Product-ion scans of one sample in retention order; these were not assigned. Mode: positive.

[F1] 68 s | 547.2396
144.0771: 11.7; 146.0588: 39.5; 159.0927: 11.2; 160.0935: 8.6; 170.0602: 10.7; 188.0688: 100.0; 189.0738: 10.1; 190.0691: 9.9; 205.0962: 90.4; 206.0991: 16.4; 337.0975: 25.2; 338.1082: 9.6; 365.1339: 9.1; 526.9885: 9.6

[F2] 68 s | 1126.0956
130.0680: 6.5; 142.0643: 4.4; 146.0564: 20.7; 188.0694: 100.0; 189.0729: 10.9; 205.0959: 85.6; 206.1011: 13.3; 207.0988: 8.1; 506.9334: 5.2; 677.9686: 8.5; 769.5176: 5.5; 797.0543: 5.2; 922.0041: 50.2; 923.0202: 9.8

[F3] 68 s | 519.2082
117.0685: 9.5; 118.0623: 18.1; 132.0780: 7.6; 144.0753: 13.3; 145.0858: 8.8; 146.0569: 33.5; 147.0632: 7.1; 159.0903: 10.4; 160.0708: 8.1; 188.0689: 67.0; 189.0730: 9.3; 205.0954: 100.0; 206.0997: 15.9; 365.1309: 7.1

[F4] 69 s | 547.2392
118.0630: 11.3; 130.0680: 7.4; 132.0775: 17.8; 144.0789: 16.2; 146.0591: 52.8; 147.0608: 8.8; 159.0921: 19.7; 188.0701: 83.3; 189.0730: 12.0; 205.0966: 100.0; 206.0989: 21.8; 207.1066: 11.8; 337.1018: 20.8; 365.1422: 9.5

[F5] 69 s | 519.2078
118.0655: 6.2; 132.0824: 5.4; 142.0620: 5.9; 144.0771: 8.4; 146.0578: 60.2; 160.9928: 5.9; 188.0690: 87.1; 189.0739: 11.6; 205.0646: 6.2; 205.0950: 100.0; 206.0986: 24.8; 209.1504: 5.7; 283.1429: 9.9; 509.9865: 5.9

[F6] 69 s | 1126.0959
144.0793: 9.1; 146.0590: 28.9; 159.0919: 8.1; 188.0692: 85.6; 189.0707: 12.5; 190.0789: 6.6; 205.0955: 100.0; 206.1031: 9.6; 207.0996: 9.3; 565.9581: 4.9; 766.5092: 4.7; 781.0209: 4.7; 922.0136: 48.8; 923.0289: 14.2

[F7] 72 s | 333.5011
105.0329: 22.9; 110.0773: 5.1; 149.0587: 100.0; 150.0604: 25.5; 165.0517: 5.1; 205.0928: 25.0; 214.1131: 9.0; 216.1547: 5.8; 255.1219: 7.2; 266.1888: 5.6; 315.1273: 11.6; 316.1160: 9.7; 320.6826: 5.8; 331.1413: 6.2

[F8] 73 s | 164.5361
103.0550: 12.2; 105.0317: 100.0; 106.0359: 13.2; 116.0704: 11.1; 122.0487: 13.2; 143.9951: 21.2; 144.9557: 10.6; 148.9662: 10.6; 151.0314: 18.0; 153.0268: 24.3; 163.0222: 8.5

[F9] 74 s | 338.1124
105.0298: 21.5; 118.0634: 36.4; 146.0590: 51.4; 170.0607: 21.5; 188.0684: 100.0; 189.0767: 22.4; 195.9828: 20.6; 205.0970: 82.2; 206.1022: 19.6; 241.0257: 20.6; 251.2057: 28.0; 285.0261: 37.4; 298.9438: 19.6; 299.2946: 22.4

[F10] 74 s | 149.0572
105.0328: 45.5; 106.0377: 6.3; 113.0602: 6.9; 119.0646: 5.8; 121.0995: 6.3; 128.0128: 5.5; 129.9456: 6.1; 131.0449: 5.8; 131.9988: 4.6; 149.0579: 100.0

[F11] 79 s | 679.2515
337.1039: 40.6; 338.1060: 6.2; 339.1032: 4.8; 365.1332: 100.0; 366.1382: 36.9; 367.1339: 6.6; 537.6033: 4.1

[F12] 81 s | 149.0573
105.0316: 37.7; 106.0371: 4.9; 107.0487: 6.3; 115.0721: 6.8; 130.0089: 5.2; 130.9628: 6.0; 132.0003: 9.8; 133.0483: 5.2; 137.0253: 11.5; 140.0383: 6.8; 149.0582: 100.0

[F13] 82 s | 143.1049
91.0295: 6.0; 97.1015: 9.1; 97.9680: 16.9; 98.1045: 14.1; 100.0319: 6.0; 107.0851: 79.4; 108.0886: 15.9; 109.0399: 6.5; 113.9765: 6.0; 118.0434: 11.5; 124.9919: 6.0; 125.0957: 100.0; 126.0997: 15.6; 143.1038: 65.4

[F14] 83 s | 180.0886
109.0423: 9.2; 123.0435: 9.8; 125.0936: 18.8; 127.0541: 7.4; 141.9569: 13.1; 143.1053: 30.3; 144.1105: 12.8; 149.0633: 8.0; 159.9641: 9.2; 162.0806: 10.1; 171.0840: 53.9; 172.0894: 8.3; 178.0581: 8.9; 180.0900: 100.0

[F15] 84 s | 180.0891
97.1047: 10.5; 97.9661: 18.6; 105.0342: 14.1; 108.9973: 10.9; 125.0958: 17.3; 139.9584: 10.9; 141.9573: 25.0; 143.1037: 29.1; 157.0416: 12.3; 159.0830: 11.4; 159.9664: 20.0; 168.0434: 14.6; 171.0836: 91.8; 180.0887: 100.0

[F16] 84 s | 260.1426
118.0450: 9.3; 125.0941: 10.0; 132.1000: 18.7; 143.1048: 13.3; 151.0641: 9.0; 171.0828: 15.0; 180.0875: 100.0; 181.0535: 13.3; 181.0846: 9.3; 182.0905: 11.0; 199.0583: 11.0; 217.0664: 11.3; 243.0288: 26.0; 245.0727: 11.3

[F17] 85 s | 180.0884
106.0395: 12.4; 125.0944: 14.8; 129.0180: 21.1; 132.0036: 12.0; 141.0259: 12.4; 141.9569: 41.1; 143.1070: 57.9; 144.1100: 18.7; 151.0701: 15.3; 162.0779: 12.9; 163.1344: 12.4; 168.0820: 12.4; 171.0828: 72.7; 180.0892: 100.0

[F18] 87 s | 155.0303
95.0487: 7.3; 105.0342: 7.6; 109.0277: 6.4; 109.0638: 7.6; 111.0410: 6.1; 111.0871: 8.0; 123.0037: 6.1; 137.0212: 100.0; 137.0915: 6.4; 137.9662: 6.4; 138.0254: 14.1; 139.0760: 12.8; 139.1007: 6.4; 155.0313: 13.5

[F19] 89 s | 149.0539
105.0325: 100.0; 105.0688: 20.4; 106.0331: 32.6; 107.0828: 24.5; 117.0447: 20.4; 118.0449: 22.4; 127.0540: 23.5; 130.0588: 26.5; 131.9704: 21.4; 136.0509: 22.4

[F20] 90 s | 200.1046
96.9625: 4.9; 106.9953: 5.3; 107.0471: 13.5; 124.9629: 6.4; 131.0334: 4.5; 137.0337: 5.1; 142.1140: 4.9; 155.0076: 4.7; 159.9664: 4.3; 165.0888: 4.3; 180.0884: 5.1; 182.0931: 10.1; 198.1093: 9.7; 200.1050: 100.0

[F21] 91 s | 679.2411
105.0308: 4.3; 124.0511: 4.6; 177.0896: 5.0; 250.0095: 4.8; 337.1035: 65.1; 337.2654: 4.1; 338.1037: 18.4; 365.1342: 100.0; 366.1362: 31.0; 483.1624: 4.6; 526.1042: 4.1; 601.0665: 5.0; 651.5893: 4.6

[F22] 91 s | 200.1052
107.0490: 13.4; 113.1036: 8.4; 128.9471: 9.1; 135.0810: 7.7; 140.1089: 7.7; 153.0878: 8.4; 155.0596: 7.7; 157.0939: 11.1; 167.0750: 13.8; 181.0885: 13.8; 184.1216: 9.1; 192.0696: 9.1; 198.0857: 8.1; 200.1048: 100.0

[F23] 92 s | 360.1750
105.0323: 38.8; 163.0726: 100.0; 164.0768: 15.2; 185.9390: 4.9; 186.1207: 4.5; 229.1380: 4.5; 267.2764: 4.9; 273.0375: 4.3; 323.2617: 4.1

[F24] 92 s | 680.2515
261.2103: 4.5; 262.1140: 4.1; 337.1016: 49.7; 338.1046: 16.9; 339.0988: 4.8; 339.1232: 7.2; 364.6736: 4.3; 365.1328: 100.0; 366.1340: 27.3; 468.1039: 4.5

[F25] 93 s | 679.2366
230.1684: 4.7; 245.0547: 4.2; 251.9149: 4.3; 327.2452: 4.2; 337.1026: 54.3; 338.1015: 16.2; 365.1351: 100.0; 366.1363: 28.3; 519.1048: 4.0; 550.6070: 4.2; 668.2851: 4.3

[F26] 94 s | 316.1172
105.0322: 27.0; 106.0376: 13.3; 149.0585: 100.0; 150.0612: 12.2; 153.0559: 5.2; 177.0890: 12.0; 178.0952: 5.4; 220.0745: 5.7; 223.0753: 4.8; 235.1296: 5.0; 255.0932: 4.8; 299.1568: 4.8; 313.1509: 5.0; 314.1458: 4.8

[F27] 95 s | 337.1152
105.0348: 30.4; 110.9782: 14.2; 125.1230: 14.9; 151.0579: 14.2; 151.0970: 14.2; 179.0609: 14.9; 181.0815: 100.0; 182.0852: 20.9; 216.0231: 14.2; 220.0391: 13.5; 287.0873: 13.5; 321.1171: 16.9; 322.8902: 16.2; 335.1780: 20.9

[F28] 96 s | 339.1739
163.0728: 5.5; 181.0807: 31.1; 182.0860: 5.8; 183.0978: 6.1; 188.2098: 4.6; 337.1031: 100.0

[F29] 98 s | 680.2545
337.1046: 58.8; 337.1928: 4.1; 338.1053: 11.0; 348.9841: 4.3; 365.1338: 100.0; 366.1382: 22.0; 383.0949: 5.0; 677.3032: 4.8

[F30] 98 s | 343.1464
105.0318: 55.6; 106.0323: 11.1; 108.0178: 5.1; 139.0478: 5.1; 163.0746: 100.0; 164.0138: 4.9; 164.0757: 15.8; 181.0822: 9.6; 183.0992: 11.1; 184.0948: 5.1; 199.0648: 4.9; 243.0517: 5.1; 256.0851: 7.7; 265.0257: 5.8

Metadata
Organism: Homo sapiens
Acquired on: maXis
Material: skin swab
Project: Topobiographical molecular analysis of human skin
